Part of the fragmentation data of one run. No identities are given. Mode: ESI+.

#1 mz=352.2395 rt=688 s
    81.0681 12
    95.0861 18
    119.0863 18
    131.0853 38
    133.1017 34
    145.1049 16
    147.1142 20
    149.1318 24
    159.1171 22
    161.1319 14
    169.1182 15
    185.1316 11
    187.1463 16
    197.1297 19
    253.1951 13
    259.1989 15
    271.2037 13
    287.1998 100
    288.2003 25
    289.2178 29
    299.2028 48
    317.2115 32

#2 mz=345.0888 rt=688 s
    121.0279 2
    269.0435 11
    282.0530 2
    283.0579 2
    284.0680 15
    285.0724 3
    287.0545 29
    288.0571 5
    295.0595 17
    296.0609 4
    297.0405 2
    300.0622 4
    301.0688 2
    311.0543 26
    312.0618 100
    313.0655 19
    314.0676 3
    315.0503 16
    316.0575 2
    329.0650 57
    330.0724 61
    331.0743 11

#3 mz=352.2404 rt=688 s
    95.0858 20
    131.0846 51
    133.1014 28
    145.1005 14
    147.1166 18
    149.1297 19
    159.1152 23
    173.1316 12
    185.1297 22
    187.1498 15
    197.1304 15
    253.1920 18
    269.1938 14
    271.2044 16
    281.1873 13
    287.2003 100
    288.2077 23
    289.2164 34
    299.2008 45
    300.2012 12
    317.2137 27
    318.2146 14

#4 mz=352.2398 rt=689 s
    81.0699 11
    93.0706 11
    95.0855 15
    107.0847 12
    119.0855 13
    121.1014 16
    131.0862 41
    133.1013 24
    147.1156 16
    151.1118 14
    159.1176 21
    169.1247 13
    187.1498 20
    197.1314 11
    271.2095 12
    281.1852 19
    287.1986 100
    288.2014 19
    289.2153 44
    299.1989 61
    300.2027 19
    317.2116 32

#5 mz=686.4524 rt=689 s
    275.2906 2
    285.1938 3
    287.1984 6
    289.2183 2
    297.1658 2
    297.2304 2
    299.1979 12
    300.2065 2
    301.2137 2
    304.2014 2
    315.1972 11
    316.1938 3
    317.2104 77
    318.2164 16
    318.3185 2
    319.2238 4
    335.2245 4
    336.2307 2
    352.2472 100
    353.2515 23
    354.2415 3

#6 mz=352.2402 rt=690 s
    81.0703 14
    95.0858 13
    107.0848 16
    131.0850 38
    133.1011 36
    145.1019 14
    147.1179 13
    159.1150 13
    169.1190 14
    173.1340 15
    185.1331 13
    187.1465 23
    213.1645 13
    253.1935 16
    271.2058 13
    281.1932 13
    287.2006 100
    288.2013 33
    289.2137 37
    299.1982 67
    300.2033 12
    317.2089 30

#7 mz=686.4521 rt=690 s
    131.0860 3
    243.1513 2
    287.2057 3
    297.1797 5
    299.1966 10
    305.2121 3
    315.1937 13
    316.1809 3
    317.2104 97
    318.2121 24
    319.2390 4
    333.2024 3
    335.1873 2
    335.2266 5
    335.3224 2
    352.2475 100
    353.2513 24
    354.2694 2
    478.1954 2
    529.3474 2
    580.3470 3

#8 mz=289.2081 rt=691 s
    81.0677 12
    91.0538 15
    93.0712 12
    95.0842 21
    105.0696 18
    107.0844 13
    109.0973 13
    115.0730 14
    119.0841 14
    133.1033 12
    135.1155 14
    143.0836 14
    145.1022 10
    147.1192 16
    149.1283 11
    157.0981 10
    159.1169 100
    160.1190 12
    161.1321 12
    173.1323 21
    215.1786 16
    219.1465 11

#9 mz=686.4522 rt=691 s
    253.1916 4
    287.1996 8
    297.1844 10
    298.1907 3
    299.1973 11
    300.2147 3
    303.2265 4
    305.2428 4
    309.1927 3
    315.1951 20
    316.1891 7
    317.2124 100
    318.2153 13
    319.2227 7
    333.2135 3
    334.2059 5
    335.2162 10
    336.2228 3
    337.2416 4
    352.2482 69
    353.2481 22
    367.2063 4

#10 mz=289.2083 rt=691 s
    69.0699 8
    81.0706 18
    91.0530 13
    93.0695 16
    95.0856 29
    105.0706 24
    107.0855 26
    109.0984 12
    115.0746 18
    119.0849 14
    121.1014 21
    133.0992 20
    143.0880 10
    145.0988 14
    149.1351 7
    159.1174 100
    160.1209 15
    173.1310 22
    185.1306 14
    215.1792 11
    219.1411 12
    243.1781 9

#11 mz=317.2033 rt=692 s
    81.0690 26
    91.0535 21
    93.0697 27
    95.0849 56
    105.0712 29
    107.0848 42
    111.0791 30
    119.0865 35
    121.0981 21
    131.0866 100
    133.1004 82
    143.0885 24
    145.0993 53
    147.1148 23
    157.1002 27
    159.1163 47
    171.1170 26
    173.1360 26
    185.1313 29
    253.1951 21
    287.2024 55
    299.2047 22

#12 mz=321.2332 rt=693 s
    81.0687 66
    93.0704 62
    95.0850 83
    105.0702 46
    107.0863 66
    111.0809 74
    119.0862 47
    121.1028 39
    133.1018 100
    137.0942 34
    147.1136 48
    149.1351 34
    159.1157 37
    161.1349 40
    163.1490 53
    201.1638 35
    219.1781 42
    245.1944 39
    259.2044 46
    277.2163 39
    287.2058 48
    303.2336 37

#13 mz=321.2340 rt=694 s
    81.0696 67
    91.0537 38
    93.0704 48
    95.0859 71
    105.0680 64
    107.0854 76
    111.0795 98
    119.0871 40
    121.1016 51
    133.1018 100
    135.1188 50
    147.1150 70
    149.1318 45
    159.1175 38
    163.1465 64
    175.1464 39
    201.1644 54
    219.1769 50
    259.2066 41
    277.2147 54
    287.2012 37
    303.2345 41

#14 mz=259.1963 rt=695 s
    85.0640 100
    86.0660 7
    91.0544 9
    93.0689 5
    95.0849 11
    105.0689 8
    107.0861 6
    109.1041 4
    119.0837 9
    131.0856 13
    133.1018 13
    145.1018 19
    147.1182 7
    157.1032 18
    159.1152 19
    171.1168 38
    172.1169 5
    173.1339 15
    189.1320 4
    199.1478 5
    201.1630 11
    213.1644 12

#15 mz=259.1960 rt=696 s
    81.0677 8
    85.0647 100
    91.0543 10
    95.0886 9
    105.0695 15
    107.0846 11
    109.1005 6
    117.0668 5
    119.0861 13
    131.0863 18
    133.1008 19
    143.0832 7
    145.1020 28
    147.1156 8
    157.1006 24
    158.1048 9
    159.1179 15
    171.1145 27
    173.1301 20
    199.1506 6
    201.1614 17
    213.1609 14

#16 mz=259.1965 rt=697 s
    67.0534 7
    81.0698 12
    85.0644 100
    91.0554 7
    95.0837 14
    105.0681 16
    107.0900 8
    109.0988 13
    119.0867 9
    121.1004 12
    131.0854 16
    133.1028 20
    143.0899 6
    145.1008 25
    157.0987 21
    159.1158 21
    171.1177 27
    173.1311 23
    201.1678 7
    213.1616 18
    241.1924 5
    259.1998 6

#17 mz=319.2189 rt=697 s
    81.0701 32
    91.0519 16
    93.0689 35
    95.0853 32
    105.0714 17
    107.0846 60
    111.0803 100
    119.0844 22
    121.1023 14
    131.0848 28
    133.1002 58
    135.0796 18
    135.1180 14
    145.1011 18
    147.1165 13
    149.1310 19
    161.1333 15
    163.1489 62
    173.1327 24
    199.1455 12
    255.2061 19
    303.2262 15

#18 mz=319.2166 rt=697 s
    81.0686 30
    91.0542 10
    93.0697 40
    95.0858 45
    105.0697 22
    107.0869 35
    109.0989 16
    111.0804 100
    119.0846 19
    121.1041 11
    131.0850 23
    133.1032 72
    135.1147 20
    145.1016 13
    147.1207 13
    159.1136 12
    161.1316 15
    163.1496 30
    173.1322 19
    255.2038 11
    273.2224 11
    301.2215 16

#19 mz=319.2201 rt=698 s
    81.0731 18
    91.0540 14
    93.0688 22
    95.0841 28
    105.0707 15
    107.0841 17
    109.1012 11
    111.0806 45
    131.0866 11
    133.1007 100
    134.1027 13
    135.0777 12
    135.1171 10
    145.0992 19
    147.1166 14
    149.1306 12
    159.1161 21
    161.1332 15
    163.1470 17
    173.1281 15
    187.1512 12
    301.2099 11

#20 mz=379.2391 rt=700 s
    81.0723 10
    95.0838 9
    105.0682 10
    109.1028 8
    121.1018 14
    131.0863 20
    133.1017 55
    134.0989 10
    135.1173 8
    145.1012 29
    159.1184 15
    173.1335 11
    185.1286 9
    199.1493 17
    207.1621 10
    213.1604 8
    227.1812 10
    283.2043 22
    289.2172 16
    299.2098 8
    301.2162 100
    302.2189 26

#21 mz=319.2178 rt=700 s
    81.0695 10
    91.0535 11
    93.0683 16
    95.0858 13
    105.0686 14
    107.0864 14
    109.0994 7
    119.0866 9
    121.1011 6
    131.0858 17
    133.1012 100
    134.1065 11
    135.1158 6
    143.0844 9
    145.1013 24
    147.1182 7
    157.1013 6
    159.1157 15
    173.1325 7
    185.1322 9
    283.2072 6
    301.2186 14

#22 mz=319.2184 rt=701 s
    81.0716 8
    91.0542 9
    93.0702 13
    95.0868 16
    105.0702 18
    107.0873 10
    109.1011 6
    119.0867 7
    121.0995 7
    131.0861 19
    133.1012 100
    134.1056 10
    135.1170 6
    145.1000 23
    146.1075 8
    147.1179 7
    159.1166 13
    173.1346 8
    185.1340 8
    187.1449 7
    199.1490 10
    301.2146 26

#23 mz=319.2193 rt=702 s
    81.0701 9
    91.0563 12
    93.0697 13
    95.0853 16
    105.0699 16
    107.0857 11
    109.1004 7
    119.0849 7
    121.1011 6
    131.0863 14
    133.1008 100
    134.1050 12
    135.1160 8
    143.0859 7
    145.1009 26
    147.1179 8
    159.1177 13
    171.1159 7
    173.1301 7
    185.1315 9
    199.1466 11
    301.2151 18

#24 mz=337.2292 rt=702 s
    71.0507 27
    81.0689 16
    93.0691 15
    95.0873 27
    105.0690 10
    107.0867 15
    109.1023 17
    111.0808 69
    111.1174 21
    121.0986 18
    125.0975 10
    149.1306 14
    161.1355 13
    163.1471 60
    164.1572 10
    173.1341 12
    181.1573 15
    221.1894 14
    291.2323 100
    292.2337 21
    301.2169 11
    319.2247 10

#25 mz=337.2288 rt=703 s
    71.0497 22
    81.0699 19
    93.0689 12
    95.0860 33
    107.0855 24
    109.0998 20
    111.0813 51
    111.1166 12
    121.1014 17
    135.0810 9
    137.0969 9
    149.1326 10
    159.1138 10
    161.1301 8
    163.1477 51
    164.1494 9
    173.1300 10
    181.1579 13
    187.1488 12
    221.1904 10
    291.2306 100
    292.2345 23

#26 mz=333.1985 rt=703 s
    91.0570 24
    93.0686 17
    117.0707 20
    119.0878 31
    121.0998 18
    131.0851 25
    133.1008 25
    147.0794 100
    157.1009 21
    161.0997 16
    171.1172 20
    173.0982 21
    183.1179 16
    187.1112 33
    199.1435 15
    201.1268 21
    257.1816 22
    269.1906 26
    285.1834 22
    287.2019 25
    289.2182 43
    297.1872 16

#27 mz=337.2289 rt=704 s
    71.0489 25
    81.0701 20
    93.0703 10
    95.0858 36
    107.0857 22
    109.1040 14
    111.0803 77
    111.1165 18
    121.1014 16
    125.0952 12
    137.0960 8
    149.1342 10
    159.1140 8
    163.1486 62
    173.1297 9
    181.1588 18
    187.1497 12
    221.1895 10
    273.2224 10
    291.2315 100
    292.2345 23
    319.2257 9

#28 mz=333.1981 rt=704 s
    91.0542 20
    95.0876 18
    107.0853 19
    119.0866 49
    131.0845 26
    133.1006 39
    145.1008 33
    147.0796 100
    147.1106 20
    157.1031 21
    159.0820 21
    159.1118 25
    173.0956 16
    195.1179 21
    201.1282 21
    257.1892 17
    269.1980 19
    271.2023 21
    285.1801 31
    287.1973 23
    289.2151 42
    315.1951 18

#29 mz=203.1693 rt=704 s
    67.0554 16
    69.0675 13
    77.0401 10
    79.0551 17
    81.0702 22
    91.0539 31
    93.0721 13
    95.0884 19
    105.0687 100
    106.0781 10
    107.0887 13
    109.1025 15
    117.0707 7
    119.0850 66
    121.0966 19
    131.0831 16
    133.1022 60
    134.1029 9
    145.0997 20
    147.1172 43
    148.1161 9
    161.1349 9

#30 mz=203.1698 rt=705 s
    67.0525 9
    69.0697 16
    77.0400 6
    79.0534 15
    81.0697 14
    91.0557 14
    93.0714 13
    95.0848 25
    105.0699 100
    106.0753 9
    107.0834 12
    109.0995 12
    117.0706 6
    119.0858 56
    121.1003 9
    123.1296 6
    131.0867 14
    133.1007 54
    134.0990 9
    145.1014 9
    147.1194 20
    161.1332 7

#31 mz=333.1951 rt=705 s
    81.0705 22
    85.0631 17
    91.0540 36
    107.0837 17
    109.0988 32
    119.0860 58
    131.0850 30
    133.1013 39
    147.0793 81
    159.1179 28
    173.1259 17
    183.1157 19
    185.1286 23
    187.1425 18
    199.1453 21
    259.1681 18
    269.1892 17
    271.2036 40
    285.1810 25
    287.2076 23
    289.2155 100
    315.1962 18

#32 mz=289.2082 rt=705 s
    69.0688 7
    81.0679 10
    91.0521 11
    93.0682 5
    95.0868 7
    105.0684 19
    107.0903 7
    109.1000 5
    115.0726 8
    119.0860 10
    133.1010 21
    145.1014 8
    147.1159 7
    159.1157 100
    160.1222 11
    161.1328 8
    173.1320 21
    185.1300 8
    186.1371 6
    215.1774 13
    219.1347 8
    243.1667 8

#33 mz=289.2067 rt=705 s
    69.0689 8
    81.0702 8
    91.0540 4
    93.0699 4
    95.0856 6
    105.0709 12
    107.0853 12
    115.0761 7
    119.0852 7
    121.1012 6
    133.1009 18
    143.0833 6
    145.1017 7
    147.1223 4
    159.1160 100
    160.1198 10
    161.1313 5
    173.1325 20
    185.1336 6
    215.1793 14
    219.1391 7
    243.1727 8

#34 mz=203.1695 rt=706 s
    67.0517 10
    69.0707 6
    77.0441 4
    79.0549 5
    81.0691 13
    91.0545 22
    93.0728 13
    95.0846 21
    105.0692 100
    106.0721 11
    107.0841 7
    109.1012 10
    119.0845 60
    121.0991 5
    131.0831 12
    133.1004 49
    134.1021 5
    145.0986 10
    147.1186 20
    148.1342 5
    159.1154 4
    161.1344 6

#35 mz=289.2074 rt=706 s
    69.0687 8
    81.0681 5
    91.0537 5
    95.0851 5
    105.0699 15
    107.0857 6
    109.1014 5
    115.0749 12
    119.0850 10
    131.0837 4
    133.1013 8
    143.0848 6
    145.1011 5
    147.1173 8
    159.1168 100
    160.1203 12
    161.1306 6
    173.1322 20
    185.1304 7
    215.1788 13
    219.1376 6
    243.1744 10

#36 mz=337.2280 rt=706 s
    69.0692 12
    71.0490 19
    81.0691 21
    93.0686 13
    95.0853 42
    105.0712 13
    107.0846 28
    109.1022 17
    111.0803 73
    111.1158 16
    119.0853 12
    121.1006 24
    133.1032 15
    159.1170 14
    161.1297 15
    163.1481 64
    173.1319 12
    181.1566 15
    289.2177 25
    290.2187 24
    291.2317 100
    292.2351 22

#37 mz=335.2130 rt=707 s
    71.0492 13
    81.0693 21
    95.0860 29
    107.0864 21
    109.1017 14
    111.0807 64
    119.0865 14
    121.1002 14
    133.1016 34
    147.1159 25
    159.1171 19
    161.1318 13
    163.1471 49
    173.1339 13
    181.1561 15
    243.2054 15
    253.1944 13
    271.2051 26
    289.2148 100
    290.2189 23
    291.2322 87
    299.1975 12

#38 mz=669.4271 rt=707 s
    131.0820 2
    221.1568 3
    271.2094 2
    289.2161 100
    290.2210 21
    291.2221 2
    299.2000 14
    300.2073 3
    317.2102 52
    318.2139 15
    319.2184 3
    333.2115 1
    335.2214 32
    336.2280 7
    337.2037 1

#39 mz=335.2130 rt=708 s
    81.0687 21
    93.0695 16
    95.0849 32
    107.0853 19
    109.0999 15
    111.0801 56
    111.1135 14
    119.0848 15
    131.0856 14
    133.1009 32
    147.1167 20
    159.1146 19
    163.1492 41
    173.1316 18
    187.1493 14
    243.1773 16
    243.2088 17
    253.1969 15
    271.2053 34
    289.2160 100
    290.2184 21
    291.2313 70

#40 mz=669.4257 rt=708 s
    221.1561 4
    271.2047 3
    289.2156 100
    290.2192 23
    291.2215 2
    299.2021 12
    300.2065 3
    317.2109 61
    318.2124 14
    319.2188 2
    333.2058 1
    335.2222 36
    336.2238 7
    337.2040 2

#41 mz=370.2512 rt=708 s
    81.0711 3
    93.0666 3
    107.0830 4
    131.0849 5
    133.1018 12
    135.1167 8
    147.1194 5
    159.1195 7
    201.1591 3
    215.1798 6
    221.1461 4
    243.1761 16
    244.1825 8
    253.1958 7
    271.2032 19
    272.2036 4
    289.2158 100
    290.2184 28
    291.2161 3
    299.1989 18
    300.1955 5
    317.2111 6

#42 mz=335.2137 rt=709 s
    71.0487 14
    81.0695 16
    95.0868 28
    105.0698 13
    107.0853 20
    109.0997 14
    111.0803 46
    119.0859 14
    121.1020 15
    133.1006 36
    145.0997 12
    147.1153 26
    159.1166 21
    163.1479 42
    173.1317 14
    187.1462 16
    243.1740 13
    243.2080 15
    271.2056 30
    289.2170 100
    290.2183 19
    291.2318 74

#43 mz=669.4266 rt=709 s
    131.0834 2
    221.1534 5
    271.2028 3
    289.2159 100
    290.2188 19
    291.2205 1
    299.2003 14
    300.2018 3
    301.2061 1
    317.2111 54
    318.2155 12
    319.2348 2
    333.2034 1
    335.2216 32
    336.2245 8
    337.2302 1

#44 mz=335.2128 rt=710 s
    81.0701 14
    95.0859 25
    107.0842 28
    109.1021 15
    111.0800 42
    119.0846 16
    121.1009 19
    131.0853 15
    133.1003 38
    135.1160 13
    147.1171 26
    159.1176 17
    161.1307 16
    163.1480 40
    173.1357 14
    187.1470 14
    243.2117 19
    271.2051 29
    289.2155 100
    290.2195 20
    291.2312 57
    299.2031 14

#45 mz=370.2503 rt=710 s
    85.0638 7
    95.0844 3
    109.0968 3
    131.0903 6
    133.1020 11
    135.1157 6
    147.1201 6
    159.1150 4
    195.1340 3
    215.1852 5
    221.1549 3
    243.1762 18
    244.1781 6
    253.1916 5
    259.1689 3
    271.2051 13
    272.2099 3
    289.2158 100
    290.2175 23
    299.1991 10
    300.2032 4
    317.2109 7

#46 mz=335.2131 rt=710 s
    71.0490 16
    81.0687 19
    95.0856 35
    107.0851 28
    109.1011 18
    111.0806 51
    121.1022 16
    131.0860 15
    133.1008 58
    135.1164 18
    145.1006 16
    147.1158 26
    159.1160 20
    161.1317 21
    163.1478 40
    173.1316 23
    215.1806 15
    243.1806 23
    271.2049 24
    289.2178 100
    290.2226 18
    291.2311 71

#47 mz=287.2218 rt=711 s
    69.0697 12
    81.0705 12
    91.0542 8
    93.0720 8
    95.0855 13
    105.0682 24
    107.0847 14
    115.0762 9
    119.0843 11
    121.0985 7
    131.0853 10
    133.0997 28
    143.0830 8
    145.1031 17
    147.1152 13
    157.0999 10
    159.1169 100
    161.1307 6
    173.1346 18
    185.1348 8
    215.1785 14
    243.1756 8

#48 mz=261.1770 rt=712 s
    67.0550 10
    79.0522 10
    81.0708 27
    91.0534 22
    93.0688 18
    95.0855 25
    105.0668 16
    106.0721 8
    107.0888 14
    109.1006 9
    119.0861 25
    121.0979 8
    133.1007 100
    134.1061 11
    145.1007 9
    147.0789 11
    147.1163 16
    159.1198 18
    161.0945 9
    167.1045 8
    173.1365 10
    243.1680 8

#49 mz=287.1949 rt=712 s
    69.0689 16
    81.0698 15
    91.0550 19
    93.0702 14
    95.0863 14
    105.0679 17
    107.0846 18
    115.0768 14
    119.0867 13
    131.0841 16
    133.1010 47
    143.0846 11
    145.1034 20
    147.1159 13
    157.1034 12
    159.1165 100
    161.1330 12
    173.1323 29
    185.1329 14
    213.1622 10
    215.1833 14
    219.1359 10

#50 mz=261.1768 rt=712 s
    67.0553 8
    77.0385 6
    81.0703 24
    91.0541 19
    95.0844 22
    105.0681 35
    107.0884 16
    109.1046 8
    119.0839 19
    121.1008 8
    133.1010 100
    134.1032 12
    135.1180 9
    143.0822 6
    145.0994 9
    147.0755 6
    147.1156 14
    157.1037 6
    159.1167 15
    161.0984 6
    161.1336 10
    173.1319 7

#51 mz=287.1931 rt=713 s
    69.0705 9
    81.0697 18
    91.0529 22
    93.0699 21
    95.0836 19
    105.0695 27
    107.0854 21
    115.0764 11
    119.0848 16
    131.0857 27
    133.1010 53
    143.0853 17
    145.1008 41
    147.1156 16
    157.1009 19
    159.1170 100
    160.1222 10
    171.1160 12
    173.1340 24
    185.1296 20
    213.1602 18
    215.1810 17

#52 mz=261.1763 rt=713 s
    67.0521 9
    81.0696 19
    85.0654 7
    91.0546 15
    93.0698 18
    95.0851 25
    105.0695 31
    107.0848 14
    109.0644 10
    109.0988 7
    119.0879 10
    121.0980 12
    131.0896 7
    133.1012 100
    134.1043 10
    135.1213 6
    145.1048 13
    147.1169 9
    159.1180 9
    165.0933 12
    173.1304 6
    201.1658 9

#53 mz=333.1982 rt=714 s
    83.0495 100
    93.0690 20
    95.0857 31
    119.0849 20
    131.0855 29
    133.1009 69
    147.0812 21
    147.1167 27
    159.0813 31
    159.1145 39
    171.1141 24
    173.0993 34
    175.1088 19
    185.1334 26
    187.1462 29
    189.1271 22
    213.1293 28
    217.1261 20
    251.1807 22
    271.2046 34
    289.2159 59
    299.1978 21

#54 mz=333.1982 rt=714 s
    83.0490 100
    95.0851 18
    107.0848 27
    131.0845 27
    133.1016 52
    145.1006 28
    147.0791 42
    147.1154 25
    149.0970 25
    157.0991 18
    161.1302 22
    171.1138 19
    173.1012 32
    175.1103 41
    185.1324 26
    199.1121 22
    213.1287 35
    217.1232 24
    241.1211 21
    269.1900 17
    287.1978 21
    289.2160 33

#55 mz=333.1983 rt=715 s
    83.0488 100
    97.0645 20
    105.0701 19
    107.0849 30
    119.0852 23
    131.0849 21
    133.1003 50
    145.1014 32
    147.0809 28
    147.1162 29
    149.0960 24
    159.1157 19
    161.0954 28
    173.0965 36
    175.1109 19
    185.1333 24
    189.1276 22
    203.1425 23
    213.1278 21
    217.1225 24
    269.1921 17
    289.2186 29

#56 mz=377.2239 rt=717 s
    109.0993 18
    133.0988 13
    145.1052 11
    147.0784 100
    148.0809 15
    161.0942 16
    173.0916 11
    175.1085 12
    187.1141 14
    201.1279 22
    203.1470 13
    215.1413 21
    243.2099 23
    253.1946 15
    271.2079 82
    272.2043 17
    272.2416 11
    281.1950 14
    299.2026 52
    301.2115 10
    317.2116 30
    331.2319 28

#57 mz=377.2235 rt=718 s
    119.0870 14
    133.0976 11
    147.0805 100
    148.0808 10
    159.0780 12
    161.0948 11
    161.1275 10
    173.0951 14
    173.1276 11
    187.1133 22
    201.1219 12
    243.2010 19
    253.1968 11
    271.2047 86
    272.2101 13
    281.1915 22
    282.1874 11
    299.1987 53
    300.2066 16
    317.2131 26
    331.2272 33
    332.2217 10

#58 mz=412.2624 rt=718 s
    95.0819 8
    147.0803 36
    148.0884 9
    187.1147 18
    203.1779 8
    243.2141 8
    271.2057 51
    272.2163 15
    281.1896 16
    289.2153 59
    290.2192 17
    299.2003 100
    300.2027 23
    317.2169 27
    331.2272 35
    331.2698 18
    332.2318 18
    335.2209 12
    349.2368 11
    350.2455 9
    359.2201 10
    377.2315 24

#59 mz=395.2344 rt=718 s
    121.0964 9
    133.0995 6
    145.0997 6
    173.1284 6
    203.1470 8
    203.1725 7
    219.1374 12
    227.1789 7
    229.1970 6
    231.1698 7
    233.1573 8
    249.1764 9
    271.2084 19
    277.1774 6
    289.2154 100
    290.2139 25
    299.1954 8
    317.2014 12
    318.2251 7
    331.2298 12
    333.2274 8
    377.2333 13

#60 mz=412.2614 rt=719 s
    119.0849 9
    133.1001 6
    147.0823 33
    175.1119 12
    187.1120 10
    201.1290 8
    201.1609 6
    253.1899 6
    271.2056 33
    272.2122 9
    281.1909 16
    289.2148 55
    290.2183 12
    299.2010 100
    300.2042 18
    317.2127 45
    318.2160 6
    331.2244 22
    332.2315 8
    359.2189 6
    377.2353 17
    395.2507 6

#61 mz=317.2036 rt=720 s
    81.0680 22
    93.0706 31
    95.0855 29
    105.0703 29
    107.0854 20
    119.0833 24
    121.0985 25
    131.0839 49
    133.1004 78
    145.0994 31
    147.0801 65
    147.1105 23
    157.1013 21
    159.1157 25
    175.1105 31
    187.1111 100
    201.1276 26
    215.1410 21
    271.2050 60
    272.2104 24
    287.1923 28
    299.2018 53

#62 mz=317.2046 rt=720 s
    93.0685 24
    107.0847 23
    119.0869 20
    121.1035 15
    123.1164 15
    131.0847 57
    133.1011 100
    145.1037 21
    147.0792 45
    147.1142 20
    157.1001 15
    159.1154 27
    171.1141 16
    175.1109 16
    185.1297 17
    187.1122 36
    187.1469 28
    201.1304 16
    271.2082 32
    281.1868 21
    287.2092 21
    299.2010 34

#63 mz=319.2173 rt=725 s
    81.0673 14
    93.0693 8
    95.0876 12
    105.0705 10
    107.0854 9
    109.0986 11
    119.0866 16
    131.0843 18
    133.1013 100
    134.1030 10
    143.0882 12
    145.0994 25
    146.1066 8
    147.1157 17
    157.0996 8
    159.1189 21
    161.1235 8
    171.1174 11
    173.1333 11
    187.1463 15
    199.1484 12
    301.2161 20

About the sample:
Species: Eremophila simulans
MS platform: micrOTOF-Q II
Phylogenetic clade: h12
Material: leaf extract
Setting: eremean
Data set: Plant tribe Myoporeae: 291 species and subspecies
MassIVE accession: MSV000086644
